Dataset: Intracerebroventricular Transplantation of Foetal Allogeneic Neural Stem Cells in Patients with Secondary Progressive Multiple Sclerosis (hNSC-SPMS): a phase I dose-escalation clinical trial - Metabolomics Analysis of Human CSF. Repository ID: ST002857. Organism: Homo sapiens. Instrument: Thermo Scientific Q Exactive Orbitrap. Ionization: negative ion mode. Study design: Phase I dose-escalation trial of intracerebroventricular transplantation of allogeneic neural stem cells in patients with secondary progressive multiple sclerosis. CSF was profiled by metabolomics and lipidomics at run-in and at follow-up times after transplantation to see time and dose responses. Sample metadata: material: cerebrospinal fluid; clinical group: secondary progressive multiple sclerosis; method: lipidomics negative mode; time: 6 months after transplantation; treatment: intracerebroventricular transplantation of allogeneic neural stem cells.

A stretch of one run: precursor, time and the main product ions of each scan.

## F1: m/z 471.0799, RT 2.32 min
mz           RA
-------------------------
59.9956      9
134.0084     10
208.9762     12
282.9952     45
299.0260     100
357.0125     17
388.7791     10
389.0797     14
411.0507     10

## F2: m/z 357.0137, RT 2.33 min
mz           RA
-------------------------
192.2247     18
208.9780     22
209.1457     20
248.7991     19
266.9625     28
309.1581     20
336.2491     20
340.7107     21
357.0149     100

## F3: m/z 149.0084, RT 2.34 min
mz           RA
-------------------------
59.9656      1
74.9892      8
93.0000      4
149.0085     100

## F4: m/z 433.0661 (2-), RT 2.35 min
mz           RA
-------------------------
51.0811      7
55.2100      9
59.0124      100
60.2758      8
79.4268      8
80.0234      7
107.2670     9
125.4483     10
160.6853     11
179.2392     9
185.7930     9
225.0074     15
295.9392     10
342.9622     14
357.0150     34
373.0452     22

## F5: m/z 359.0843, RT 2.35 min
mz           RA
-------------------------
111.1215     13
142.9014     12
208.9756     20
214.1752     11
226.9866     100
239.7841     11
269.0340     47
282.9952     14
299.0262     16
311.6923     12

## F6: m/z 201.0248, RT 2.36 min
mz           RA
-------------------------
59.0124      100
157.0349     4
159.0139     6
201.0249     12

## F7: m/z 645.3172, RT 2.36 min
mz           RA
-------------------------
62.9288      9
72.9858      11
84.0734      10
103.0441     11
137.8281     11
255.2318     13
282.9947     25
299.0266     100
373.1686     12
389.0768     24
611.5283     13

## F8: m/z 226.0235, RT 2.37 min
mz           RA
-------------------------
59.0124      2
68.8812      2
74.9893      3
93.0000      2
150.0096     4
166.0399     4
167.8734     2
189.0573     3
209.9759     6
226.0260     100

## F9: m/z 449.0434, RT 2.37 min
mz           RA
-------------------------
89.0415      9
208.9752     21
225.0074     6
227.0051     6
266.9644     8
268.9433     87
282.9950     45
299.0265     100
301.0053     7
340.9816     15
342.9621     80
358.9931     60
360.9721     12
377.0034     27
389.0762     12
416.9818     6
433.0128     10
449.0438     85

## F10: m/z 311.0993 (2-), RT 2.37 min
mz           RA
-------------------------
50.6620      5
50.9534      7
62.4307      5
62.9760      5
80.7309      5
89.0414      80
105.0221     6
114.5536     6
149.0085     14
153.9609     6
180.0842     6
181.0103     6
197.2235     6
221.0487     24
223.0278     11
279.0369     28
311.0993     100
317.6806     6

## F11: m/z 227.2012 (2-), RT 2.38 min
mz           RA
-------------------------
58.1354      5
75.7877      4
77.5187      4
89.5842      5
90.4236      5
102.9689     4
158.6816     5
163.1214     5
207.3424     4
208.9764     8
227.2013     100

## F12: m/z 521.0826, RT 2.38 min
mz           RA
-------------------------
76.8910      18
85.9744      17
89.0415      57
210.1388     21
282.9955     24
299.0289     22
340.9831     100
342.9612     20
431.0314     65
516.7157     25
521.0828     62

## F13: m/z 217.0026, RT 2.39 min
mz           RA
-------------------------
59.0124      100
132.9805     3
163.2024     2
174.9916     44
217.0023     15

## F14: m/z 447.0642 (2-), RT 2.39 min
mz           RA
-------------------------
54.3501      4
58.6080      4
77.0651      5
163.3451     5
173.2408     4
208.9755     12
223.0284     38
225.0071     100
225.0280     7
242.8562     4
243.0189     8
270.9904     4
357.0150     19

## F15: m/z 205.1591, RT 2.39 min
mz           RA
-------------------------
57.8986      2
59.7615      2
62.3679      2
63.8093      2
76.1931      2
90.5010      2
103.0964     2
103.4393     2
205.1592     100

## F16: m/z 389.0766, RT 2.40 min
mz           RA
-------------------------
208.9756     29
266.9644     11
282.9951     58
299.0265     100
301.0049     7
317.0390     2
373.0441     4

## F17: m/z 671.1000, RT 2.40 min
mz           RA
-------------------------
56.9670      8
63.0609      8
76.9942      8
279.2861     10
440.9923     10
489.2086     11
491.0003     100
494.3385     12
528.1353     10
547.2731     9
635.8968     10

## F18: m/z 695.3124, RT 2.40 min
mz           RA
-------------------------
59.0124      100
127.9658     14
322.2626     12
332.3073     12
525.1487     14
695.3088     23

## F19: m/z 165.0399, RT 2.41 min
mz           RA
-------------------------
74.9893      7
91.0206      4
92.9999      5
149.0085     100
165.0399     16

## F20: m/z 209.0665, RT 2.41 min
mz           RA
-------------------------
56.0823      2
74.0505      3
80.0489      5
89.0396      3
89.9225      3
92.9998      4
119.0023     3
138.9618     3
149.0084     100
167.0197     6
174.7861     3

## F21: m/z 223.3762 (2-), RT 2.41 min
mz           RA
-------------------------
74.9893      100
92.9999      41
149.0086     68
206.9968     33
241.0390     26

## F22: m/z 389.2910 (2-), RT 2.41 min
mz           RA
-------------------------
59.0123      4
208.9757     31
266.9635     9
282.9952     62
283.9958     2
299.0265     100
300.0275     3
301.0054     8
373.0453     5

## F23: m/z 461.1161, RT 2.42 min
mz           RA
-------------------------
89.0414      83
255.9155     3
264.9853     3
281.0154     22
282.9961     9
299.0237     3
339.0027     17
355.0346     6
371.0657     100
445.0851     9

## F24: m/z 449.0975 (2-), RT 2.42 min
mz           RA
-------------------------
89.0414      11
137.0050     8
208.9766     22
225.0069     16
225.0266     10
227.0062     13
242.9303     7
258.4709     7
266.9655     12
268.9431     97
282.9959     30
299.0265     88
340.9829     18
342.9620     100
358.9913     73
377.0023     38
389.0749     8
433.0104     14

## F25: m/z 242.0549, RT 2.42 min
mz           RA
-------------------------
91.0207      5
92.0201      2
93.0175      3
224.0282     16
225.0252     8
226.0258     100

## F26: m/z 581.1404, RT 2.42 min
mz           RA
-------------------------
69.0579      23
91.0209      79
223.0285     100
391.7008     26
465.6676     25
468.4942     28
523.8406     27

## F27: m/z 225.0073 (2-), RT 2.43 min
mz           RA
-------------------------
74.9893      100
75.9887      15
76.9862      35
92.9999      61
94.9966      23
149.0087     51
151.0048     56
208.9753     23
208.9937     66
243.0356     40

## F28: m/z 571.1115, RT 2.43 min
mz           RA
-------------------------
50.9546      59
125.9886     79
333.6573     95
422.9990     100
503.2650     74
558.7275     82

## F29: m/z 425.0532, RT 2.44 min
mz           RA
-------------------------
50.6361      76
52.1447      76
64.3027      84
136.9763     83
178.2839     100
402.7441     98

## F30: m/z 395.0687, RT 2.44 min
mz           RA
-------------------------
72.9514      11
132.0243     12
196.8900     14
205.0211     37
247.0307     100

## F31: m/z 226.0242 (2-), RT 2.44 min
mz           RA
-------------------------
55.3647      1
74.9893      2
75.9889      1
76.9862      1
80.1654      1
92.9999      3
94.9964      1
95.0610      1
106.5709     1
107.7282     1
150.0090     1
151.0043     1
152.2623     1
160.2207     1
209.9758     2
209.9939     2
226.0258     100
244.0366     3

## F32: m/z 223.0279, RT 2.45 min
mz           RA
-------------------------
74.9893      5
87.0039      1
92.9998      2
149.0081     3
206.9958     2
223.0279     100

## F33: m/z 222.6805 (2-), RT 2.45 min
mz           RA
-------------------------
74.9893      100
92.9999      54
149.0086     57
206.9966     52
241.0391     29

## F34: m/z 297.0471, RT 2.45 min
mz           RA
-------------------------
74.9892      3
89.0418      2
92.9997      2
149.0084     72
223.0271     3
264.9846     45
281.0156     23
282.9942     4
297.0471     100

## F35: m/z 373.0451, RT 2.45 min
mz           RA
-------------------------
74.9893      2
89.0414      14
91.0154      3
91.0207      20
93.0003      3
225.0064     4
266.9643     7
282.9952     100
357.0140     33
358.9934     7
373.0452     44

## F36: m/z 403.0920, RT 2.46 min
mz           RA
-------------------------
89.0413      12
149.0087     2
165.0034     3
208.9764     2
222.9916     4
264.9846     35
265.0107     2
266.9994     3
281.0153     10
282.9955     7
297.0116     7
299.0258     14
301.0063     4
313.0423     100
315.0210     2
371.0666     3
387.0597     9
403.0925     3

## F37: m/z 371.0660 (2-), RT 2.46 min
mz           RA
-------------------------
59.7494      4
86.7747      5
89.0413      53
89.0462      7
89.7499      5
93.5812      5
100.7700     5
103.8313     5
119.9283     5
149.0084     31
156.6626     6
223.0278     100
244.0507     6
282.2670     6
339.0041     11
371.0691     7
384.0295     6

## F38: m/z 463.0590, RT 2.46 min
mz           RA
-------------------------
59.0124      9
63.9046      8
89.0415      100
170.1426     9
281.0160     16
282.9587     33
282.9899     15
283.0193     10
340.9836     21
371.0693     11
373.0091     52
373.0639     78
447.0251     11
463.0597     40

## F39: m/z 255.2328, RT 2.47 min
mz           RA
-------------------------
67.8911      1
255.2328     100

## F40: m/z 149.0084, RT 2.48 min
mz           RA
-------------------------
59.9660      1
65.0131      1
74.9893      7
92.9999      6
149.0085     100

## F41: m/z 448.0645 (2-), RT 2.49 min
mz           RA
-------------------------
56.6592      13
69.5848      15
81.9865      15
87.9095      16
95.9745      18
109.1921     15
178.3849     18
223.0273     29
224.0294     33
225.0069     100
226.0078     94
236.9780     17
358.0126     38
441.5179     16

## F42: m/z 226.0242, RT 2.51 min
mz           RA
-------------------------
74.9892      2
75.9890      1
76.9858      1
92.9996      3
93.9991      1
94.9968      1
150.0088     1
151.0052     1
152.0085     1
152.9942     1
209.9754     3
209.9942     2
226.0259     100

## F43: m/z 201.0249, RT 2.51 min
mz           RA
-------------------------
59.0124      100
157.0349     4
159.0139     5
201.0249     11

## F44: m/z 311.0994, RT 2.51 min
mz           RA
-------------------------
89.0415      71
92.9072      10
149.0085     14
221.0487     32
223.0278     14
279.0365     15
311.0989     100

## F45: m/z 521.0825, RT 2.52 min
mz           RA
-------------------------
51.0480      11
59.0123      25
89.0414      100
135.8519     14
282.9962     35
299.0261     52
340.9829     61
371.0656     50
372.9883     17
398.9679     25
425.6942     21
431.0328     48
521.0826     42

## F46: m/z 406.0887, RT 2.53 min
mz           RA
-------------------------
54.0730      14
142.9533     16
143.0612     17
259.9420     15
267.9840     24
314.0441     42
315.0423     40
316.0404     100

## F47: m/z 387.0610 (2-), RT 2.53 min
mz           RA
-------------------------
55.6743      12
89.0415      91
110.2736     10
111.2590     12
118.6586     13
121.3522     11
132.1339     15
149.0086     37
165.0402     35
207.3312     15
223.0309     13
264.9848     37
281.0153     15
282.9961     16
297.0115     34
297.0474     100
299.0274     23
387.0612     65

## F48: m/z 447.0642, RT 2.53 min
mz           RA
-------------------------
59.0124      2
72.0951      2
89.0414      45
90.0408      5
91.0202      3
91.0383      7
208.9758     11
223.0284     44
225.0073     100
226.1883     3
243.0187     6
266.9637     7
284.9966     3
297.0477     5
340.9839     4
357.0172     30
359.0094     4

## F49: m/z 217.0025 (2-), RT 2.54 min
mz           RA
-------------------------
57.0669      2
59.0124      100
66.1589      2
69.2660      3
70.7546      2
79.9530      2
80.3760      3
112.9164     3
130.7673     2
130.8539     2
131.1999     3
174.9917     44
206.5123     3
217.0027     17

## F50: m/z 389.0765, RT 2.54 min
mz           RA
-------------------------
59.0124      6
149.0084     2
208.9757     33
266.9640     10
282.9952     60
299.0265     100
301.0053     9
317.0371     3
373.0444     5

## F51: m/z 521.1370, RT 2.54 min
mz           RA
-------------------------
59.0124      43
89.0414      74
208.9765     3
281.0161     23
282.9951     19
299.0266     20
339.0027     12
340.9827     37
342.9627     4
355.0338     4
371.0658     100
389.0742     3
398.9699     5
415.0015     9
431.0317     19
445.0879     9
461.1170     13
505.0541     4

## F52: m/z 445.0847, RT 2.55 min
mz           RA
-------------------------
89.0414      100
282.9955     13
339.0031     11
355.0347     42
357.0140     7
445.0847     47

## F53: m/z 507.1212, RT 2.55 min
mz           RA
-------------------------
59.0123      5
89.0414      49
106.9668     2
153.8035     3
193.1092     2
208.9762     2
225.0086     10
281.0161     18
282.9948     9
299.0278     5
339.0032     10
355.0331     6
357.0153     3
371.0661     100
379.3481     3
445.0839     8
447.3381     2
461.1180     15

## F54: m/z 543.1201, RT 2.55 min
mz           RA
-------------------------
80.9192      7
89.0414      62
279.0401     15
281.0165     29
321.0490     11
331.9221     7
339.0026     14
355.0319     8
360.9379     7
370.0735     8
371.0236     12
371.0659     100
445.0869     13
461.1168     14
498.2246     7
501.0970     11
510.1108     9

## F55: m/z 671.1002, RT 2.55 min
mz           RA
-------------------------
101.8604     5
108.9404     6
230.7410     6
336.7128     6
387.9069     5
490.9999     100
616.6622     6

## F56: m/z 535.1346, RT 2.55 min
mz           RA
-------------------------
75.9004      11
89.0415      100
129.0855     12
282.9951     14
355.0353     35
445.0862     74

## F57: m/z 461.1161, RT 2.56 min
mz           RA
-------------------------
89.0414      100
223.0280     4
264.9852     5
281.0159     33
282.9951     8
299.0274     3
339.0037     19
355.0344     8
357.0126     4
371.0660     95
445.0872     10
461.1150     2

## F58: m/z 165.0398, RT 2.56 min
mz           RA
-------------------------
74.9893      7
91.0207      4
92.9999      5
149.0084     100
165.0398     15

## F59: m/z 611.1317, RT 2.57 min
mz           RA
-------------------------
70.0670      19
89.0411      34
340.9826     63
383.3080     21
415.0004     24
431.0335     51
521.0836     100
565.7601     24

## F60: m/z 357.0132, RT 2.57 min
mz           RA
-------------------------
63.9697      11
89.0412      14
98.0423      17
143.8945     14
219.9461     15
357.0154     100
